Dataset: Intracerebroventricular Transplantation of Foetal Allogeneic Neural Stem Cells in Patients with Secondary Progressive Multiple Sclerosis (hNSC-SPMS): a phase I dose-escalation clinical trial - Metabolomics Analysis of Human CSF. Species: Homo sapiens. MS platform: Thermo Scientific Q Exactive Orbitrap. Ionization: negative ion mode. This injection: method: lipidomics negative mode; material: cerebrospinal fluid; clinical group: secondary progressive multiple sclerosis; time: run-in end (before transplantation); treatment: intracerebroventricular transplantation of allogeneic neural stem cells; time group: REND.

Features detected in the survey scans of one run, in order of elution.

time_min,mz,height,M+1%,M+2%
2.34,149.059,2.0e4,-,-
2.34,215.093,1.6e4,-,-
2.35,150.066,8.8e4,-,-
2.35,581.049,7.6e4,52,-
2.35,347.011,7.0e4,-,-
2.35,228.160,6.8e4,-,-
2.35,208.975,6.8e4,-,-
2.35,269.151,6.7e4,-,-
2.35,232.924,6.6e4,-,-
2.35,437.025,5.7e4,-,-
2.35,359.047,5.6e4,-,-
2.35,305.964,4.1e4,-,-
2.35,473.109,4.1e4,-,-
2.35,283.995,3.8e4,-,-
2.35,303.003,3.1e4,-,-
2.35,219.113,3.0e4,-,-
2.35,306.961,2.8e4,-,-
2.35,267.171,2.7e4,-,-
2.35,582.104,2.4e4,-,-
2.35,434.012,2.3e4,-,-
2.35,189.102,2.0e4,-,-
2.35,213.124,1.8e4,-,-
2.36,388.270,7.3e4,36,-
2.36,163.087,6.0e4,-,-
2.36,623.126,5.8e4,-,-
2.36,604.087,5.3e4,-,-
2.36,270.184,2.5e4,-,-
2.36,341.208,1.9e4,-,-
2.37,388.283,4.7e4,-,-
2.37,323.220,4.5e4,-,-
2.37,255.659,4.3e4,-,-
2.37,397.245,4.1e4,-,-
2.37,146.071,2.1e4,-,-
2.37,327.094,1.8e4,-,-
2.37,165.102,2.5e4,-,-
2.37,455.069,2.2e4,-,-
2.38,148.076,6.5e4,-,-
2.38,313.096,4.4e4,-,-
2.38,279.172,3.4e4,-,-
2.38,648.317,2.3e4,-,-
2.38,164.071,2.1e4,-,-
2.38,238.676,2.0e4,-,-
2.38,194.118,1.9e4,-,-
2.39,655.422,5.3e4,-,-
2.40,157.097,6.7e4,-,-
2.40,286.166,5.0e4,-,-
2.40,598.080,2.9e4,-,-
2.40,681.296,2.8e4,-,-
2.40,174.113,1.8e4,-,-
2.41,135.047,6.5e4,-,-
2.41,436.206,4.9e4,-,-
2.41,236.971,3.9e4,-,-
2.41,358.993,3.4e4,-,-
2.41,526.252,3.1e4,-,-
2.41,202.098,2.0e4,-,-
2.41,156.066,1.6e4,-,-
2.42,473.283,8.7e4,-,-
2.42,301.041,6.4e4,-,-
2.42,317.072,5.3e4,-,-
2.42,159.946,5.0e4,-,-
2.42,261.042,5.0e4,-,-
2.42,363.252,4.7e4,-,-
2.42,537.416,2.5e4,-,-
2.42,157.061,2.1e4,-,-
2.43,598.130,8.1e4,-,-
2.43,305.198,6.8e4,-,-
2.43,511.007,6.0e4,-,-
2.43,192.981,4.2e4,-,-
2.43,238.957,4.2e4,-,-
2.43,179.905,3.7e4,-,-
2.43,239.163,3.6e4,-,-
2.43,600.129,3.0e4,-,-
2.43,137.026,2.4e4,-,-
2.43,287.994,2.4e4,-,-
2.43,317.055,2.3e4,-,-
2.43,166.993,2.2e4,-,-
2.44,222.937,8.8e4,-,-
2.44,316.058,5.3e4,-,-
2.44,480.309,3.0e4,-,-
2.44,283.049,2.8e4,-,-
2.44,531.046,2.4e4,-,-
2.45,584.138,5.0e4,-,-
2.45,418.959,3.6e4,-,-
2.45,297.153,3.1e4,-,-
2.46,223.145,7.9e4,-,-
2.46,214.144,3.6e4,-,-
2.46,186.113,3.1e4,-,-
2.46,206.093,2.3e4,-,-
2.46,259.119,4.6e4,-,-
2.46,285.065,4.0e4,-,-
2.46,198.113,3.2e4,-,-
2.46,579.068,3.0e4,-,-
2.46,301.167,2.5e4,-,-
2.47,236.971,4.5e4,-,-
2.47,212.129,4.2e4,-,-
2.47,202.029,4.2e4,-,-
2.47,683.092,3.5e4,-,-
2.47,391.020,3.4e4,-,-
2.47,224.128,3.4e4,-,-
2.47,375.181,3.4e4,-,-
